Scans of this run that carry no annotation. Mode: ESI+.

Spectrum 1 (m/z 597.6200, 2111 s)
[
(201.1760 3)
(228.1964 7)
(251.0863 7)
(298.3683 45)
(299.3591 100)
(300.3361 49)
(341.2240 7)
(383.3788 6)
(475.5055 7)
(487.4055 19)
(489.4175 27)
(505.4234 23)
(509.3491 2)
(537.6017 2)
(539.5897 4)
(541.4624 4)
(579.4739 76)
(580.5892 23)
]

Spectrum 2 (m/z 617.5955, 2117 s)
[
(199.1670 10)
(227.1467 58)
(228.2445 6)
(255.1763 64)
(256.1110 17)
(283.3146 19)
(295.3688 5)
(320.2916 36)
(341.0293 9)
(357.2375 5)
(358.1407 5)
(361.2947 10)
(363.2798 9)
(406.7553 5)
(419.2644 6)
(475.4495 6)
(487.2084 8)
(490.0459 5)
(505.4735 14)
(506.2145 5)
(517.6562 5)
(519.5276 5)
(529.5156 8)
(531.9574 9)
(541.5591 10)
(543.6112 9)
(545.5287 5)
(556.6866 5)
(557.5170 31)
(559.5102 20)
(581.9073 13)
(583.2225 6)
(599.4968 100)
(600.4638 79)
(606.7959 6)
(609.0988 14)
]

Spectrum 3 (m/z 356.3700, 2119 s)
[
(104.0606 7)
(267.1321 3)
(268.1710 9)
(269.1031 7)
(284.3333 5)
(285.2985 3)
(297.3368 3)
(298.2689 6)
(300.3345 21)
(311.3628 15)
(312.3092 9)
(314.3852 3)
(320.3830 5)
(321.3959 3)
(326.4011 6)
(338.3882 100)
(339.4142 34)
]

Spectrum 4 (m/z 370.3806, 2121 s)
[
(111.1116 3)
(129.0334 6)
(147.1167 7)
(203.1513 4)
(241.1853 7)
(245.1237 3)
(259.1941 23)
(259.8974 2)
(283.1255 4)
(297.0566 3)
(311.2943 3)
(315.3488 5)
(335.3630 7)
(353.3832 48)
(355.0728 100)
(355.9837 3)
]

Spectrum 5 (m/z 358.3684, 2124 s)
[
(298.3073 100)
(299.3110 4)
(312.3723 3)
(322.7325 4)
(340.4022 81)
(341.2159 19)
]

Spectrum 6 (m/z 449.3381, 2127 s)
[
(123.0790 6)
(137.1166 5)
(193.1583 2)
(291.2374 3)
(309.2896 2)
(335.3452 2)
(349.3516 4)
(351.3913 2)
(361.2738 4)
(364.9697 4)
(375.4113 2)
(389.3156 12)
(390.4076 6)
(391.3780 6)
(393.3524 6)
(405.4312 3)
(413.3801 8)
(417.4912 6)
(419.4961 14)
(421.4160 3)
(431.3921 100)
(432.4420 9)
(433.2919 9)
]

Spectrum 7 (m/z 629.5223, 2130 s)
[
(363.2737 2)
(364.2812 1)
(431.3361 20)
(461.3341 3)
(475.3984 7)
(487.3986 3)
(500.4053 1)
(517.3967 40)
(543.4606 8)
(556.4688 1)
(557.4766 1)
(614.4985 2)
(629.5210 100)
]

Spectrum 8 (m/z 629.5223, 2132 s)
[
(364.3300 3)
(431.4102 17)
(461.4010 5)
(475.5517 3)
(487.5010 6)
(517.4938 100)
(543.5583 14)
(612.6279 2)
]

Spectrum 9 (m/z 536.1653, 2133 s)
[
(147.0654 3)
(149.0447 51)
(167.0552 15)
(221.0839 11)
(223.0631 11)
(225.0426 4)
(239.0943 7)
(281.0508 59)
(299.0614 100)
(326.9654 4)
(341.0173 9)
(344.9759 22)
(355.0683 3)
(359.0280 16)
(415.0360 47)
(503.1067 3)
]

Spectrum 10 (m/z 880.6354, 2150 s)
[
(227.1848 100)
(255.2337 7)
(283.3414 16)
(793.7107 7)
(844.5653 2)
(862.5559 7)
(863.6993 18)
]

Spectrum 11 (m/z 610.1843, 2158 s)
[
(149.0448 22)
(150.0435 4)
(167.0553 7)
(221.0841 29)
(222.0843 14)
(225.0424 3)
(239.0947 19)
(240.0953 8)
(266.9992 3)
(267.9987 3)
(281.0506 10)
(282.0517 9)
(285.0094 26)
(286.0096 22)
(299.0616 20)
(300.0622 18)
(340.3590 3)
(344.9770 5)
(345.9769 5)
(355.0698 77)
(356.0702 100)
(400.9837 7)
(401.9848 12)
(415.0364 6)
(416.0367 11)
(418.9950 5)
(419.9952 10)
(490.0549 2)
]

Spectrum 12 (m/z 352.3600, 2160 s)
[
(97.1148 8)
(111.0390 8)
(124.1212 3)
(142.0894 6)
(151.1999 4)
(156.1992 7)
(163.1701 4)
(180.0815 6)
(184.2265 15)
(194.2132 3)
(196.0442 3)
(206.8974 4)
(220.2372 3)
(221.2474 3)
(226.2381 29)
(227.1802 3)
(239.2087 3)
(249.2711 3)
(264.3215 7)
(265.2543 5)
(266.3126 4)
(267.2190 3)
(282.3322 29)
(289.2310 3)
(292.2199 7)
(294.3649 7)
(310.3713 30)
(316.3654 7)
(324.3931 7)
(334.3805 100)
(335.3467 56)
]

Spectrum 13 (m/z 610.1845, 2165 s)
[
(149.0446 16)
(167.0552 5)
(221.0838 24)
(225.0424 2)
(239.0943 16)
(266.9984 3)
(281.0507 12)
(285.0092 25)
(299.0612 22)
(344.9757 5)
(355.0692 100)
(400.9839 11)
(415.0359 10)
(418.9945 7)
]

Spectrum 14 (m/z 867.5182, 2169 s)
[
(255.2668 6)
(283.2259 8)
(311.2631 10)
(379.2015 4)
(385.2870 68)
(386.0600 6)
(483.3235 6)
(505.3778 5)
(506.3098 5)
(507.3821 6)
(581.6721 4)
(682.7598 4)
(695.7007 36)
(697.6847 5)
(711.5050 4)
(713.6566 7)
(739.3735 4)
(751.6437 8)
(769.6967 8)
(771.6301 5)
(775.6356 6)
(780.6354 15)
(782.7073 35)
(793.8257 5)
(807.8214 8)
(809.7207 7)
(821.4119 9)
(823.8124 4)
(829.6102 6)
(831.6405 8)
(833.5227 12)
(839.8208 5)
(846.1672 4)
(849.7185 100)
(850.5740 5)
(856.4434 5)
]

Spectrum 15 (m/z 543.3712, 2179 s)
[
(92.0568 3)
(102.0908 3)
(109.1012 5)
(123.1160 4)
(135.0801 3)
(139.1105 4)
(149.1343 3)
(228.1592 15)
(229.1436 47)
(229.8707 3)
(230.1465 6)
(266.9347 3)
(282.7651 2)
(340.3573 100)
(341.3603 85)
(342.3635 11)
(358.3684 5)
(359.3723 3)
(362.7534 3)
(431.2302 5)
(487.2940 7)
]

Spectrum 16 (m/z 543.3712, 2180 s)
[
(229.1795 10)
(256.1928 4)
(273.2625 10)
(293.2113 5)
(297.2121 4)
(337.2719 4)
(339.2635 4)
(340.4236 39)
(342.2472 9)
(358.4023 5)
(369.2733 4)
(383.3298 4)
(411.2898 6)
(418.2402 6)
(427.3832 4)
(431.4538 12)
(449.3036 4)
(454.4158 4)
(455.4194 6)
(458.2875 7)
(469.3287 14)
(481.1748 7)
(483.4284 17)
(485.4554 15)
(487.3948 47)
(496.5036 9)
(497.3092 5)
(499.4450 10)
(500.5290 5)
(508.5343 11)
(509.5201 6)
(511.5504 6)
(524.6683 19)
(525.5756 100)
(526.4415 42)
(527.3244 5)
]

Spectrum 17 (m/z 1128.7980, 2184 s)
[
(227.0893 12)
(255.1676 100)
(256.0216 3)
(299.2668 6)
(359.3018 3)
(387.2603 5)
(393.2294 3)
(449.4636 3)
(515.4240 2)
(559.6184 3)
(603.5682 2)
(619.4142 3)
(647.4119 3)
(857.6843 5)
(970.8809 2)
(1017.4719 3)
(1111.7595 49)
]

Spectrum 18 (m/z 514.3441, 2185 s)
[
(402.2348 15)
(458.3088 100)
(459.2291 3)
(496.4717 2)
(497.3974 4)
]

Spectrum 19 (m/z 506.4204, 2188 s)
[
(193.0724 11)
(227.2838 3)
(340.3429 100)
(408.2628 8)
(415.4819 2)
(431.3438 3)
(446.4273 14)
(448.2695 3)
(450.4200 4)
(460.5213 3)
(462.4998 3)
(470.4649 4)
(471.3658 5)
(474.4557 4)
(477.0018 2)
(488.4404 46)
(489.3645 23)
(497.6779 4)
]

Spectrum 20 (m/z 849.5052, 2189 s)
[
(233.0977 5)
(269.2714 5)
(293.2805 10)
(311.2782 21)
(327.3676 6)
(385.3180 100)
(463.1665 5)
(465.3723 15)
(477.4759 6)
(485.2545 5)
(487.5079 6)
(541.3229 6)
(589.5970 5)
(621.5859 12)
(666.6434 5)
(691.4832 7)
(695.6083 18)
(701.5824 7)
(709.6179 9)
(725.4908 10)
(729.7339 7)
(748.6605 11)
(757.5720 10)
(762.7269 19)
(763.7722 8)
(773.8944 10)
(775.7621 26)
(781.0032 6)
(787.7712 9)
(789.8167 13)
(791.6974 13)
(812.1880 6)
(813.7220 25)
(829.2322 5)
(831.6849 72)
(832.7312 22)
]

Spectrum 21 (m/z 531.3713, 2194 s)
[
(123.0475 4)
(174.1556 12)
(221.2083 8)
(277.2868 4)
(319.2481 5)
(331.3008 4)
(339.3909 7)
(340.4115 35)
(341.3149 4)
(363.4161 4)
(367.4130 5)
(385.4073 6)
(401.2530 4)
(405.4456 7)
(417.2995 5)
(418.3015 4)
(419.3752 6)
(429.5048 3)
(443.4019 5)
(445.2015 5)
(455.3765 9)
(456.5463 4)
(457.4622 23)
(471.4238 8)
(473.4364 26)
(475.3185 76)
(485.5519 9)
(486.4519 17)
(487.5107 4)
(489.4409 4)
(496.4081 8)
(503.6854 6)
(512.5742 14)
(513.4839 100)
(514.4246 12)
(522.8127 5)
]

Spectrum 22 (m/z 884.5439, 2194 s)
[
(106.8776 7)
(118.0089 6)
(119.0951 6)
(133.0861 6)
(145.8922 6)
(152.9873 5)
(157.1684 6)
(168.8586 7)
(184.0729 20)
(199.1673 7)
(227.2000 100)
(249.0572 7)
(304.0744 5)
(588.5720 6)
(703.0544 6)
(736.6136 5)
(758.8826 6)
(797.5053 30)
(875.4703 6)
]

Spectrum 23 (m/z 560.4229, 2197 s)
[
(222.2323 7)
(308.1928 8)
(351.3618 6)
(399.3181 8)
(404.4935 7)
(417.4606 10)
(430.4896 8)
(441.3432 10)
(442.3874 23)
(443.4260 7)
(448.0637 13)
(458.9821 9)
(459.6644 8)
(473.3878 80)
(475.2987 14)
(476.8044 12)
(483.7341 9)
(486.4919 17)
(498.4218 15)
(500.4953 27)
(502.2749 43)
(503.4018 17)
(504.4906 18)
(507.4920 10)
(514.6744 6)
(515.5120 11)
(518.5309 10)
(524.5103 8)
(525.4576 30)
(527.7390 6)
(541.6602 61)
(542.5177 100)
(543.4443 86)
(544.5114 11)
(551.3845 9)
(552.0338 11)
]

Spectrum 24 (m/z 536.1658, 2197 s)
[
(147.0655 3)
(149.0448 51)
(167.0554 16)
(221.0841 11)
(223.0634 10)
(225.0423 3)
(239.0945 7)
(281.0510 60)
(299.0616 100)
(326.9650 5)
(341.0177 8)
(344.9760 20)
(355.0692 3)
(359.0285 17)
(415.0363 48)
(503.1071 3)
]

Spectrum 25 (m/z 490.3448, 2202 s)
[
(195.1115 4)
(220.1353 7)
(221.1197 4)
(231.2226 4)
(267.2546 4)
(357.2933 4)
(360.3167 5)
(371.2277 8)
(373.3554 4)
(392.4033 4)
(401.0810 7)
(403.2825 6)
(406.3606 6)
(416.3859 4)
(417.4518 5)
(418.3774 5)
(420.4351 5)
(427.2294 6)
(430.3857 17)
(432.5038 13)
(433.7101 5)
(434.4035 13)
(439.4752 4)
(446.3880 7)
(454.4205 21)
(455.3429 18)
(462.7300 4)
(472.4142 100)
(473.4319 84)
]

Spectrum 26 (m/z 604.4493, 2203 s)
[
(132.0857 99)
(266.1914 7)
(267.2288 6)
(297.1136 6)
(299.1794 4)
(309.3202 8)
(355.2304 4)
(376.4560 9)
(378.9258 5)
(413.0341 4)
(448.3365 5)
(449.4462 5)
(459.2875 10)
(473.4216 9)
(474.4267 4)
(488.5549 6)
(492.4751 8)
(500.2910 6)
(501.1270 6)
(506.5782 8)
(516.4608 7)
(519.4012 10)
(528.4591 5)
(530.4740 12)
(541.5133 5)
(545.4597 24)
(546.4672 22)
(556.4639 7)
(557.6461 5)
(568.5414 14)
(569.3982 7)
(572.4949 4)
(585.8973 14)
(586.5308 100)
(587.4581 56)
(589.9695 6)
]

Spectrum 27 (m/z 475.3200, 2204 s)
[
(95.0856 2)
(97.1010 3)
(109.1010 7)
(121.1010 3)
(123.0802 3)
(123.1169 4)
(137.0954 2)
(137.1325 4)
(149.1320 2)
(151.1476 2)
(305.1289 2)
(306.1325 11)
(307.1359 10)
(361.1922 13)
(362.1956 59)
(363.1985 100)
(418.2584 9)
(419.2613 28)
]

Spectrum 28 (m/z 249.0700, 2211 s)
[
(109.0729 2)
(118.0737 29)
(132.0775 100)
(176.1350 3)
(179.1728 2)
(189.0970 5)
(193.1571 2)
(203.1568 2)
(221.1373 5)
(231.1568 17)
]

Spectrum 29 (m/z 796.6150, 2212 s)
[
(227.1900 100)
(227.8907 10)
(255.2501 3)
(271.1981 3)
(359.3200 5)
(737.7053 2)
(779.6571 5)
]

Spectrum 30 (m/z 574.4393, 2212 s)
[
(95.0852 3)
(102.0915 4)
(102.1277 100)
(109.1008 2)
(123.1173 2)
(199.1687 7)
(200.1721 2)
(227.2000 22)
(228.2042 7)
(255.2314 22)
(256.2345 7)
(283.2635 5)
(284.2661 3)
(361.1893 4)
(417.2563 3)
(444.2749 2)
(515.3478 4)
(516.3471 4)
(518.3556 2)
]

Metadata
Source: Homo sapiens
Mass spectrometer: LTQ Orbitrap Velos
Preparation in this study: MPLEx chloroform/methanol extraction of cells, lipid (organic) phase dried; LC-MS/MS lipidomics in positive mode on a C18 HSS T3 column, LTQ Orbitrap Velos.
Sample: time: 36 h; material: primary lung fibroblasts; treatment: mock infection (control); method: lipidomics LC-MS/MS, HSST3 column, positive mode
Project: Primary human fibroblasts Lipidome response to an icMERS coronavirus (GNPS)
